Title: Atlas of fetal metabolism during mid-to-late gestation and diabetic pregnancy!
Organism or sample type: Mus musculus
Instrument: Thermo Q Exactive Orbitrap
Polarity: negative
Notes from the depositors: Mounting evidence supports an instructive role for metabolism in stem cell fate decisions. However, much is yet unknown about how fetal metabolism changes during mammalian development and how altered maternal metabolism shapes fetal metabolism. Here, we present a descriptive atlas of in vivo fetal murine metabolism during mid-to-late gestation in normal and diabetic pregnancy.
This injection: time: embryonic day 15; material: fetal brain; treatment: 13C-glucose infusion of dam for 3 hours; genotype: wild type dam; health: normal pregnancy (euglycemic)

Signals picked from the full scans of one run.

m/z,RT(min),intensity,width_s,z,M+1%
304.919,17.62,9.9e3,216,-,-
222.914,17.68,9.9e4,278,-,-
272.017,17.68,2.9e4,292,-,-
206.936,17.68,1.9e4,285,-,-
292.906,17.68,1.1e4,38,-,-
332.871,17.68,9.3e3,24,-,-
294.922,17.68,8.8e3,79,-,-
290.028,17.74,4.6e4,278,-,-
342.871,17.74,1.5e4,58,-,-
316.043,17.74,1.5e4,127,-,-
224.946,17.74,1.1e4,285,-,-
344.851,17.74,9.2e3,62,-,-
180.956,17.79,1.1e5,289,1,15
312.010,17.79,6.3e4,65,-,-
262.907,17.79,4.4e4,65,-,-
316.892,17.79,1.9e4,51,-,-
460.840,17.79,1.2e4,48,-,-
355.876,17.79,9.1e3,82,-,-
411.956,17.79,8.2e3,27,-,-
246.929,17.85,1.2e5,82,1,14
306.896,17.85,2.6e4,62,-,-
260.923,17.85,1.8e4,55,-,-
382.863,17.85,1.5e4,27,-,-
229.949,17.85,1.3e4,82,-,-
139.013,17.85,8.2e3,323,-,-
200.956,17.91,1.3e5,86,-,-
224.914,17.91,5.0e4,58,-,-
264.907,17.91,3.9e4,41,-,-
426.853,17.91,2.1e4,44,-,-
448.834,17.91,1.8e4,34,-,-
298.939,17.91,1.6e4,38,-,-
355.999,17.91,1.4e4,61,-,-
99.007,17.91,9.4e3,41,-,-
412.846,17.91,8.3e3,27,-,-
266.928,17.97,1.1e5,41,-,-
328.877,17.97,6.8e4,41,-,-
312.900,17.97,6.3e4,41,-,-
394.848,17.97,5.0e4,34,-,-
377.981,17.97,4.8e4,48,-,-
352.892,17.97,4.2e4,38,-,-
300.915,17.97,4.0e4,48,-,-
417.973,17.97,2.5e4,24,-,-
288.885,17.97,2.3e4,48,-,-
239.928,17.97,2.2e4,31,-,-
483.944,17.97,2.0e4,17,-,-
286.921,17.97,2.0e4,34,-,-
146.964,17.97,1.8e4,44,-,-
388.864,17.97,1.7e4,14,-,-
247.911,17.97,1.6e4,41,-,-
330.911,17.97,1.3e4,96,-,-
527.970,17.97,1.2e4,17,-,-
300.892,17.97,1.2e4,24,-,-
240.949,17.97,1.1e4,24,-,-
227.914,17.97,1.1e4,48,-,-
386.860,17.97,1.1e4,31,-,-
280.896,17.97,9.7e3,17,-,-
372.891,18.02,8.9e4,24,-,-
303.901,18.02,7.8e4,21,-,-
250.919,18.02,6.3e4,20,-,-
332.899,18.02,6.1e4,27,-,-
306.920,18.02,5.8e4,27,-,-
418.864,18.02,5.0e4,24,-,-
283.905,18.02,3.9e4,24,-,-
370.871,18.02,3.6e4,24,-,-
434.840,18.02,3.6e4,24,-,-
436.842,18.02,3.1e4,20,-,-
378.871,18.02,2.9e4,31,-,-
500.811,18.02,2.7e4,17,-,-
258.908,18.02,2.5e4,20,-,-
330.879,18.02,2.3e4,37,-,-
589.908,18.02,1.8e4,17,-,-
611.953,18.02,1.8e4,13,-,-
458.856,18.02,1.3e4,13,-,-
406.879,18.02,1.2e4,27,-,-
356.883,18.08,7.4e4,21,2,22
389.868,18.08,6.6e4,24,-,-
336.887,18.08,6.5e4,24,-,-
438.863,18.08,6.1e4,24,-,-
344.875,18.08,6.1e4,21,-,-
291.894,18.08,6.1e4,24,-,-
397.857,18.08,6.0e4,24,-,-
364.871,18.08,5.9e4,24,-,-
311.890,18.08,5.0e4,21,-,-
417.853,18.08,4.8e4,20,-,-
442.850,18.08,4.6e4,24,-,-
373.883,18.08,4.3e4,17,-,-
478.855,18.08,3.9e4,34,-,-
384.874,18.08,2.8e4,20,-,-
346.886,18.08,2.4e4,27,-,-
304.900,18.08,2.2e4,17,-,-
432.856,18.08,2.0e4,20,-,-
292.910,18.08,1.8e4,13,-,-
524.828,18.08,1.8e4,17,-,-
651.773,18.08,1.7e4,14,-,-
318.886,18.08,1.7e4,20,-,-
363.880,18.08,1.4e4,13,-,-
409.865,18.13,8.1e4,20,-,-
495.832,18.13,6.6e4,24,-,-
462.847,18.13,5.8e4,24,-,-
515.828,18.13,5.7e4,20,-,-
419.864,18.13,5.7e4,20,-,-
366.883,18.13,5.6e4,27,-,-
333.897,18.13,4.8e4,24,-,-
450.839,18.13,4.8e4,24,-,-
399.868,18.13,4.7e4,20,-,-
538.818,18.13,4.6e4,27,-,-
386.879,18.13,4.3e4,24,-,-
523.817,18.13,4.1e4,24,-,-
609.786,18.13,3.7e4,31,-,-
503.821,18.13,3.6e4,34,-,-
556.802,18.13,3.5e4,27,-,-
470.835,18.13,3.2e4,31,-,-
100.979,18.13,3.1e4,31,-,-
576.799,18.13,3.0e4,24,-,-
439.860,18.13,3.0e4,24,-,-
591.799,18.13,3.0e4,27,-,-
101.979,18.13,2.7e4,48,-,-
376.859,18.13,2.7e4,162,-,-
210.079,18.13,2.3e4,24,-,-
682.763,18.13,2.2e4,21,-,-
555.806,18.13,1.7e4,20,-,-
368.382,18.19,6.9e4,28,2,65
505.831,18.19,6.5e4,24,-,-
652.787,18.19,5.1e4,27,-,-
568.810,18.19,4.4e4,20,-,-
558.814,18.19,3.5e4,27,-,-
472.847,18.19,3.4e4,27,-,-
644.782,18.19,3.4e4,17,-,-
485.836,18.19,3.2e4,27,-,-
621.791,18.19,2.9e4,14,-,-
441.861,18.19,2.7e4,34,-,-
449.858,18.19,2.7e4,31,-,-
578.810,18.19,2.3e4,21,-,-
122.960,18.19,1.9e4,28,-,-
109.039,18.19,1.3e4,58,-,-
546.822,18.25,1.8e5,31,1,10
484.848,18.25,1.3e5,31,-,-
791.735,18.25,9.0e4,24,-,-
696.772,18.25,7.2e4,24,-,-
760.747,18.25,5.9e4,24,-,-
613.295,18.25,5.3e4,21,2,92
182.937,18.25,4.8e4,34,-,-
590.812,18.25,4.3e4,21,-,-
452.850,18.25,4.0e4,31,-,-
183.027,18.25,3.5e4,48,-,-
655.285,18.25,3.2e4,21,-,-
633.291,18.25,2.8e4,17,2,83
694.758,18.25,2.5e4,28,-,-
313.901,18.25,2.5e4,24,-,-
295.404,18.25,2.5e4,28,-,-
717.760,18.25,1.8e4,21,-,-
588.791,18.25,1.7e4,28,-,-
124.039,18.25,1.4e4,34,-,-
685.770,18.31,1.9e5,24,1,19
738.753,18.31,1.5e5,21,1,29
632.788,18.31,1.4e5,24,1,16
654.783,18.31,1.4e5,24,-,-
134.984,18.31,1.1e5,93,-,-
802.737,18.31,9.3e4,21,-,-
908.702,18.31,8.8e4,24,-,-
453.848,18.31,8.5e4,24,-,-
100.996,18.31,8.3e4,35,-,-
526.825,18.31,7.8e4,24,-,-
897.700,18.31,7.8e4,21,-,-
348.386,18.31,7.7e4,28,2,53
401.368,18.31,7.4e4,28,-,-
707.765,18.31,7.2e4,24,-,-
101.011,18.31,6.9e4,17,-,-
877.703,18.31,6.7e4,21,-,-
754.078,18.31,6.1e4,21,-,-
813.729,18.31,5.3e4,17,-,-
866.711,18.31,4.8e4,21,-,-
767.410,18.31,4.6e4,17,-,-
666.277,18.31,4.6e4,21,2,57
719.258,18.31,4.5e4,21,2,74
749.756,18.31,4.4e4,17,-,-
860.042,18.31,4.2e4,14,-,-
895.362,18.31,3.9e4,17,-,-
123.002,18.31,3.7e4,17,-,-
855.720,18.31,3.6e4,21,-,-
772.241,18.31,3.5e4,14,2,80
758.748,18.31,3.5e4,24,-,-
182.898,18.31,3.4e4,38,-,-
739.256,18.31,2.8e4,17,-,-
91.637,18.31,2.2e4,21,-,-
99.005,18.31,2.2e4,48,-,-
184.953,18.31,2.1e4,68,-,-
825.223,18.31,2.0e4,17,-,-
399.882,18.31,1.9e4,27,-,-
803.730,18.31,1.7e4,21,-,-
79.863,18.31,1.5e4,14,-,-
148.060,18.31,1.5e4,537,-,-
771.739,18.36,1.4e5,21,1,21
277.923,18.36,1.4e5,38,-,-
100.000,18.36,1.3e5,31,-,-
100.987,18.36,9.0e4,31,-,-
683.436,18.36,8.1e4,21,-,-
601.800,18.36,7.8e4,24,-,-
378.884,18.36,7.6e4,34,-,-
844.718,18.36,7.4e4,21,-,-
100.972,18.36,6.7e4,38,-,-
732.089,18.36,6.6e4,21,-,-
122.981,18.36,6.2e4,24,-,-
122.970,18.36,6.0e4,24,-,-
124.000,18.36,5.6e4,28,-,-
789.400,18.36,5.5e4,14,-,-
356.902,18.36,4.6e4,34,-,-
838.052,18.36,4.3e4,17,-,-
165.972,18.36,4.1e4,28,-,-
643.793,18.36,3.9e4,21,-,-
873.375,18.36,3.9e4,14,-,-
983.667,18.36,3.7e4,17,-,-
580.309,18.36,3.7e4,17,2,65
100.970,18.36,3.5e4,28,-,-
560.313,18.36,3.4e4,24,2,76
188.929,18.36,3.3e4,14,-,-
188.966,18.36,3.0e4,17,-,-
100.990,18.36,2.9e4,24,-,-
724.768,18.36,2.9e4,14,-,-
84.989,18.36,2.9e4,38,-,-
122.947,18.36,2.4e4,17,-,-
970.676,18.36,2.4e4,21,-,-
752.073,18.36,1.9e4,14,-,-
184.939,18.36,1.7e4,20,-,-
140.995,18.36,1.7e4,17,-,-
144.993,18.36,1.5e4,17,-,-
96.987,18.42,2.1e5,24,-,-
145.982,18.42,1.9e5,24,-,-
268.923,18.42,8.5e4,38,-,-
314.898,18.42,7.7e4,31,-,-
182.955,18.42,7.0e4,263,-,-
237.931,18.42,7.0e4,31,-,-
746.744,18.42,6.2e4,24,-,-
187.954,18.42,6.0e4,24,-,-
82.973,18.42,5.0e4,48,-,-
160.963,18.42,5.0e4,35,-,-
246.941,18.42,4.7e4,21,-,-
343.895,18.42,4.7e4,34,-,-
799.723,18.42,4.5e4,14,-,-
178.974,18.42,4.3e4,100,-,-
253.926,18.42,4.0e4,31,-,-
81.989,18.42,3.7e4,31,-,-
143.031,18.42,3.7e4,28,-,-
164.976,18.42,3.0e4,17,-,-
440.884,18.42,2.9e4,34,-,-
768.733,18.42,2.8e4,21,-,-
183.023,18.42,2.5e4,17,-,-
821.715,18.42,2.5e4,17,-,-
293.918,18.42,2.4e4,34,-,-
204.969,18.42,2.4e4,17,-,-
168.971,18.42,2.4e4,17,-,-
131.966,18.42,2.3e4,20,-,-
99.041,18.42,2.2e4,38,-,-
958.675,18.42,2.0e4,17,-,-
564.789,18.42,1.9e4,34,-,-
173.080,18.42,1.9e4,52,-,-
794.725,18.42,1.8e4,17,-,-
164.963,18.42,1.7e4,17,-,-
99.043,18.42,1.4e4,42,-,-
840.695,18.48,1.3e5,14,-,-
620.780,18.48,1.2e5,11,-,-
673.762,18.48,1.1e5,11,-,-
100.973,18.48,9.8e4,38,-,-
182.987,18.48,8.5e4,51,-,-
726.744,18.48,8.1e4,17,-,-
946.658,18.48,8.0e4,14,-,-
640.775,18.48,7.5e4,14,1,39
567.798,18.48,7.3e4,14,-,-
693.757,18.48,6.8e4,14,-,-
587.794,18.48,6.4e4,20,-,-
147.961,18.48,6.4e4,24,-,-
122.951,18.48,5.7e4,28,-,-
779.725,18.48,5.0e4,14,-,-
122.961,18.48,4.9e4,24,-,-
662.769,18.48,4.8e4,28,-,-
832.708,18.48,4.2e4,21,-,-
122.970,18.48,3.9e4,28,-,-
100.998,18.48,3.8e4,24,-,-
715.750,18.48,3.4e4,28,-,-
188.910,18.48,2.6e4,20,-,-
142.994,18.48,2.1e4,66,-,-
166.932,18.48,1.7e4,17,-,-
355.871,18.54,2.0e5,17,-,-
628.767,18.54,1.8e5,14,-,-
375.867,18.54,1.7e5,14,-,-
456.832,18.54,1.7e5,14,-,-
522.803,18.54,1.5e5,14,-,-
734.731,18.54,1.1e5,10,-,-
562.796,18.54,7.6e4,14,-,-
500.822,18.54,6.1e4,14,-,-
288.894,18.59,1.5e5,17,-,-
538.777,18.59,1.2e5,14,-,-
187.933,18.59,6.9e4,24,-,-
246.902,18.59,5.9e4,14,-,-
182.896,18.59,4.1e4,62,-,-
328.886,18.59,3.5e4,14,-,-
246.960,18.59,1.5e4,24,-,-
178.932,18.65,9.9e4,24,-,-
222.922,18.65,6.8e4,28,-,-
410.832,18.65,5.4e4,14,-,-
328.848,18.65,4.7e4,14,-,-
388.850,18.65,4.3e4,14,-,-
266.912,18.65,2.8e4,30,-,-
344.860,18.65,2.5e4,14,-,-
127.013,18.65,1.7e4,562,-,-
382.816,18.71,2.0e5,14,-,-
464.761,18.71,1.9e5,17,-,-
426.805,18.71,5.2e4,14,-,-
216.930,18.71,4.5e4,31,-,-
384.814,18.71,3.4e4,14,-,-
269.879,18.71,3.4e4,17,-,-
165.039,18.71,1.6e4,31,-,-
304.868,18.77,2.0e5,27,-,-
480.735,18.77,1.9e5,34,-,-
398.790,18.77,1.7e5,24,-,-
442.779,18.77,1.2e5,27,-,-
116.943,18.77,1.1e5,17,-,-
116.952,18.77,1.1e5,27,-,-
262.877,18.77,9.2e4,27,-,-
404.824,18.77,9.1e4,27,-,-
580.691,18.77,8.6e4,41,-,-
564.717,18.77,8.1e4,14,-,-
344.821,18.77,7.5e4,27,-,-
482.733,18.77,6.4e4,30,-,-
602.672,18.77,5.6e4,10,-,-
542.735,18.77,5.0e4,17,-,-
504.779,18.77,4.6e4,24,-,-
400.788,18.77,4.5e4,30,-,-
520.726,18.77,4.0e4,14,-,-
306.866,18.77,2.9e4,24,-,-
444.777,18.77,2.8e4,30,-,-
536.698,18.77,2.8e4,44,-,-
644.689,18.77,2.7e4,30,-,-
138.922,18.77,2.3e4,27,-,-
406.822,18.77,2.3e4,17,-,-
116.947,18.82,7.0e4,30,-,-
158.948,18.82,4.6e4,34,-,-
618.646,18.82,4.5e4,44,-,-
642.690,18.82,4.3e4,27,-,-
582.688,18.82,3.7e4,33,-,-
360.834,18.82,2.9e4,24,-,-
682.645,18.82,2.5e4,37,-,-
180.950,18.82,2.3e4,24,-,-
163.935,18.82,2.2e4,34,-,-
125.958,18.82,2.0e4,71,-,-
89.041,18.82,2.0e4,24,-,-
113.059,18.82,1.9e4,24,-,-
458.754,18.88,1.8e5,44,-,-
116.962,18.88,1.1e5,37,-,-
520.753,18.88,1.1e5,44,-,-
161.956,18.88,9.7e4,34,-,-
382.842,18.88,9.4e4,27,-,-
285.853,18.88,9.2e4,27,-,-
203.907,18.88,7.8e4,27,-,-
116.963,18.88,7.0e4,34,-,-
244.930,18.88,6.7e4,34,-,-
266.009,18.88,6.4e4,96,-,-
159.005,18.88,6.3e4,41,-,-
160.953,18.88,5.2e4,41,-,-
182.991,18.88,4.6e4,158,-,-
179.909,18.88,4.4e4,27,-,-
160.926,18.88,4.3e4,44,-,-
114.979,18.88,3.6e4,33,-,-
569.699,18.88,3.2e4,23,-,-
303.824,18.88,3.0e4,20,-,-
138.958,18.88,2.8e4,30,-,-
697.620,18.88,2.5e4,34,-,-
662.665,18.88,2.5e4,27,-,-
74.972,18.88,2.3e4,33,-,-
138.983,18.88,2.2e4,20,-,-
310.837,18.88,2.1e4,17,-,-
500.744,18.88,2.1e4,33,-,-
384.840,18.88,1.9e4,23,-,-
116.972,18.94,2.0e5,27,-,-
116.954,18.94,2.0e5,20,-,-
414.764,18.94,1.9e5,33,-,-
141.972,18.94,1.7e5,33,-,-
496.709,18.94,1.7e5,61,-,-
97.982,18.94,1.5e5,37,-,-
256.869,18.94,1.4e5,23,-,-
238.896,18.94,1.3e5,27,-,-
360.860,18.94,1.1e5,23,-,-
134.968,18.94,1.0e5,41,-,-
422.796,18.94,9.2e4,30,-,-
498.707,18.94,8.9e4,41,-,-
476.725,18.94,8.6e4,58,-,-
156.938,18.94,8.2e4,99,-,-
160.940,18.94,8.0e4,27,-,-
558.709,18.94,7.6e4,61,1,39
658.665,18.94,7.6e4,51,-,-
232.904,18.94,7.3e4,41,-,-
116.975,18.94,7.1e4,17,-,-
460.752,18.94,6.8e4,23,-,-
174.922,18.94,6.6e4,27,-,-
72.975,18.94,6.6e4,23,-,-
160.970,18.94,6.4e4,20,-,-
119.000,18.94,5.4e4,30,-,-
116.940,18.94,5.3e4,34,-,-
202.900,18.94,5.1e4,23,-,-
116.951,18.94,4.8e4,37,-,-
